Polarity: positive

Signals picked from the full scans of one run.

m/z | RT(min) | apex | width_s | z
367.646 | 10.29 | 1.5e1 | 4 | -
141.959 | 10.30 | 4.1e1 | 7 | -
337.246 | 10.30 | 1.3e1 | 4 | -
101.072 | 10.30 | 1.0e1 | 4 | -
241.888 | 10.31 | 1.4e1 | 6 | -
186.958 | 10.32 | 3.6e1 | 10 | -
498.315 | 10.32 | 2.2e1 | 8 | -
154.996 | 10.32 | 1.4e1 | 4 | -
335.257 | 10.32 | 3.3e1 | 6 | -
261.219 | 10.34 | 2.8e1 | 7 | -
730.282 | 10.36 | 4.9e1 | 12 | 1
261.223 | 10.36 | 2.9e1 | 11 | -
140.996 | 10.38 | 1.1e1 | 5 | -
366.649 | 10.38 | 9.1e0 | 4 | -
367.143 | 10.39 | 2.6e1 | 4 | -
112.958 | 10.39 | 1.5e1 | 5 | -
154.993 | 10.40 | 1.2e1 | 7 | -
732.299 | 10.40 | 1.1e1 | 4 | -
497.311 | 10.41 | 4.9e1 | 3 | -
368.141 | 10.41 | 1.4e1 | 4 | -
117.961 | 10.41 | 1.1e1 | 5 | -
335.253 | 10.42 | 2.7e1 | 4 | -
156.968 | 10.42 | 1.0e1 | 6 | -
143.963 | 10.43 | 2.0e1 | 11 | -
492.261 | 10.45 | 1.0e1 | 3 | -
114.969 | 10.45 | 9.1e0 | 7 | -
184.987 | 10.49 | 2.3e1 | 12 | -
492.273 | 10.49 | 1.7e1 | 4 | -
112.515 | 10.49 | 1.3e1 | 6 | -
520.271 | 10.50 | 4.2e1 | 5 | -
115.966 | 10.50 | 2.3e1 | 6 | -
159.965 | 10.50 | 1.0e1 | 8 | -
169.979 | 10.51 | 1.1e1 | 6 | -
141.960 | 10.52 | 5.0e1 | 13 | -
241.887 | 10.53 | 1.6e1 | 6 | -
140.996 | 10.53 | 1.4e1 | 10 | -
366.145 | 10.54 | 1.4e1 | 4 | -
145.953 | 10.54 | 1.0e1 | 4 | -
171.989 | 10.54 | 9.1e0 | 3 | -
520.293 | 10.55 | 3.6e1 | 4 | -
128.954 | 10.55 | 3.3e1 | 3 | -
111.982 | 10.55 | 1.9e1 | 5 | -
186.957 | 10.56 | 3.3e1 | 11 | -
659.372 | 10.56 | 2.0e1 | 5 | -
367.644 | 10.57 | 1.5e1 | 11 | -
732.288 | 10.58 | 2.3e1 | 9 | -
497.308 | 10.58 | 1.9e1 | 5 | -
243.209 | 10.58 | 1.3e1 | 4 | -
309.208 | 10.58 | 1.1e1 | 4 | -
112.956 | 10.59 | 1.5e1 | 3 | -
261.223 | 10.60 | 4.7e1 | 9 | -
515.311 | 10.60 | 2.5e1 | 3 | -
659.360 | 10.60 | 1.9e1 | 9 | -
368.642 | 10.60 | 1.2e1 | 5 | -
367.143 | 10.60 | 3.9e1 | 13 | -
705.325 | 10.60 | 2.0e1 | 5 | 2
355.282 | 10.60 | 1.2e1 | 4 | -
169.972 | 10.60 | 9.5e0 | 5 | -
733.311 | 10.61 | 1.3e1 | 5 | -
336.259 | 10.61 | 1.3e1 | 7 | -
695.405 | 10.63 | 3.7e1 | 6 | -
617.263 | 10.63 | 1.2e1 | 3 | -
156.991 | 10.63 | 9.1e0 | 5 | -
111.519 | 10.64 | 2.0e1 | 14 | -
498.299 | 10.65 | 1.3e1 | 10 | -
113.012 | 10.65 | 1.2e1 | 16 | -
112.959 | 10.65 | 1.0e1 | 5 | -
569.227 | 10.66 | 9.1e0 | 6 | -
695.392 | 10.67 | 2.9e1 | 4 | -
145.952 | 10.67 | 1.5e1 | 4 | -
452.240 | 10.67 | 9.6e0 | 4 | -
701.363 | 10.68 | 3.2e1 | 3 | -
705.313 | 10.68 | 1.0e1 | 3 | -
366.148 | 10.68 | 9.1e0 | 3 | -
368.146 | 10.69 | 2.1e1 | 10 | -
139.988 | 10.71 | 3.2e1 | 25 | -
115.963 | 10.71 | 1.8e1 | 12 | -
595.286 | 10.71 | 1.3e1 | 5 | -
130.966 | 10.71 | 2.9e1 | 22 | -
171.991 | 10.72 | 9.3e0 | 4 | -
492.282 | 10.73 | 1.8e1 | 5 | -
117.962 | 10.73 | 1.3e1 | 11 | -
186.963 | 10.74 | 3.2e1 | 10 | -
140.992 | 10.74 | 1.5e1 | 7 | -
113.964 | 10.77 | 4.4e1 | 26 | -
141.960 | 10.78 | 4.5e1 | 12 | -
142.991 | 10.79 | 9.1e0 | 2 | -
169.981 | 10.80 | 1.0e1 | 3 | -
452.234 | 10.82 | 1.2e1 | 4 | -
159.966 | 10.82 | 1.0e1 | 6 | -
171.991 | 10.84 | 9.1e0 | 3 | -
111.978 | 10.86 | 1.6e1 | 4 | -
520.256 | 10.87 | 3.0e1 | 5 | -
182.978 | 10.87 | 1.5e1 | 3 | -
137.966 | 10.87 | 1.0e1 | 8 | -
241.885 | 10.88 | 1.8e1 | 11 | -
184.987 | 10.89 | 2.3e1 | 14 | -
139.988 | 10.91 | 3.7e1 | 34 | -
143.960 | 10.91 | 2.1e1 | 10 | -
111.983 | 10.91 | 1.8e1 | 6 | -
186.957 | 10.92 | 3.3e1 | 3 | -
278.219 | 10.93 | 4.9e1 | 8 | -
169.978 | 10.93 | 1.3e1 | 3 | -
184.984 | 10.94 | 2.3e1 | 3 | -
258.893 | 10.94 | 9.1e0 | 6 | -
333.140 | 10.95 | 1.3e1 | 4 | -
165.985 | 10.98 | 1.3e1 | 4 | -
139.023 | 10.98 | 1.1e1 | 2 | -
140.993 | 10.98 | 1.8e1 | 8 | -
111.981 | 10.98 | 1.4e1 | 5 | -
140.996 | 10.99 | 1.4e1 | 4 | -
141.956 | 11.01 | 3.4e1 | 4 | -
113.015 | 11.03 | 1.3e1 | 14 | -
186.961 | 11.04 | 3.9e1 | 13 | -
111.519 | 11.04 | 2.3e1 | 22 | -
153.985 | 11.06 | 1.1e1 | 7 | -
143.958 | 11.07 | 1.8e1 | 6 | -
154.989 | 11.07 | 1.7e1 | 5 | -
115.965 | 11.09 | 2.5e1 | 25 | -
241.887 | 11.11 | 1.7e1 | 3 | -
130.967 | 11.12 | 2.6e1 | 13 | -
154.994 | 11.12 | 1.4e1 | 4 | -
113.964 | 11.13 | 5.3e1 | 55 | -
184.986 | 11.13 | 2.9e1 | 6 | -
169.977 | 11.14 | 1.0e1 | 4 | -
141.963 | 11.15 | 5.3e1 | 5 | -
101.068 | 11.15 | 1.4e1 | 3 | -
505.251 | 11.15 | 5.3e1 | 4 | -
527.236 | 11.15 | 5.1e1 | 8 | 1
487.245 | 11.19 | 3.2e1 | 6 | -
143.961 | 11.19 | 2.8e1 | 7 | -
469.235 | 11.19 | 2.1e1 | 3 | -
413.262 | 11.19 | 9.1e0 | 4 | -
480.291 | 11.19 | 9.1e0 | 3 | -
291.193 | 11.20 | 1.6e1 | 3 | -
506.255 | 11.20 | 1.3e1 | 8 | -
307.189 | 11.20 | 1.0e1 | 4 | -
479.298 | 11.20 | 3.0e1 | 9 | -
110.017 | 11.21 | 3.6e1 | 92 | -
243.887 | 11.21 | 1.0e1 | 8 | -
141.960 | 11.22 | 3.8e1 | 17 | -
542.310 | 11.23 | 1.5e1 | 7 | -
337.281 | 11.23 | 1.5e1 | 4 | -
479.298 | 11.24 | 3.0e1 | 9 | -
140.995 | 11.25 | 1.6e1 | 14 | -
412.203 | 11.25 | 1.3e1 | 5 | -
288.629 | 11.25 | 1.0e1 | 3 | -
139.992 | 11.27 | 3.5e1 | 5 | -
128.950 | 11.28 | 2.7e1 | 14 | -
112.516 | 11.28 | 1.7e1 | 20 | -
186.962 | 11.29 | 3.7e1 | 4 | -
497.297 | 11.31 | 1.1e1 | 4 | -
158.001 | 11.31 | 1.1e1 | 5 | -
633.198 | 11.31 | 1.9e1 | 4 | -
117.960 | 11.32 | 9.1e0 | 8 | -
537.306 | 11.33 | 4.6e1 | 4 | -
261.218 | 11.33 | 2.3e1 | 3 | -
537.290 | 11.34 | 3.9e1 | 6 | -
542.325 | 11.35 | 1.8e1 | 3 | -
532.351 | 11.35 | 1.1e1 | 6 | -
497.301 | 11.37 | 2.1e1 | 5 | -
498.309 | 11.38 | 1.2e1 | 4 | -
184.987 | 11.40 | 2.4e1 | 5 | -
100.011 | 11.41 | 1.2e1 | 4 | -
143.961 | 11.42 | 2.6e1 | 12 | -
139.989 | 11.43 | 4.5e1 | 23 | -
130.971 | 11.43 | 1.4e1 | 2 | -
111.521 | 11.45 | 2.7e1 | 5 | -
182.981 | 11.45 | 1.9e1 | 7 | -
337.264 | 11.45 | 1.7e1 | 6 | -
111.518 | 11.46 | 2.8e1 | 23 | -
128.952 | 11.46 | 2.6e1 | 13 | -
156.987 | 11.46 | 1.1e1 | 5 | -
337.275 | 11.47 | 1.9e1 | 6 | -
470.243 | 11.47 | 1.7e1 | 2 | -
112.516 | 11.47 | 1.9e1 | 7 | -
154.997 | 11.48 | 1.4e1 | 4 | -
619.251 | 11.48 | 1.4e1 | 3 | -
184.982 | 11.49 | 2.2e1 | 4 | -
508.273 | 11.49 | 1.2e1 | 5 | -
142.995 | 11.49 | 9.1e0 | 6 | -
542.309 | 11.50 | 2.8e1 | 5 | -
505.242 | 11.50 | 2.1e1 | 4 | -
452.243 | 11.50 | 2.0e1 | 6 | -
140.993 | 11.50 | 2.0e1 | 5 | -
287.624 | 11.50 | 1.0e1 | 6 | -
542.317 | 11.51 | 2.4e1 | 5 | -
259.204 | 11.51 | 2.0e1 | 5 | -
528.229 | 11.52 | 2.0e1 | 7 | -
559.166 | 11.52 | 1.8e1 | 5 | -
154.987 | 11.53 | 2.1e1 | 3 | -
469.124 | 11.54 | 1.7e1 | 7 | -
560.178 | 11.54 | 1.4e1 | 8 | -
470.238 | 11.55 | 2.2e1 | 6 | -
130.966 | 11.55 | 2.1e1 | 21 | -
336.263 | 11.56 | 3.3e1 | 11 | -
334.240 | 11.56 | 1.6e1 | 4 | -
530.249 | 11.56 | 1.5e1 | 4 | -
184.986 | 11.57 | 2.8e1 | 18 | -
568.227 | 11.57 | 1.6e1 | 6 | -
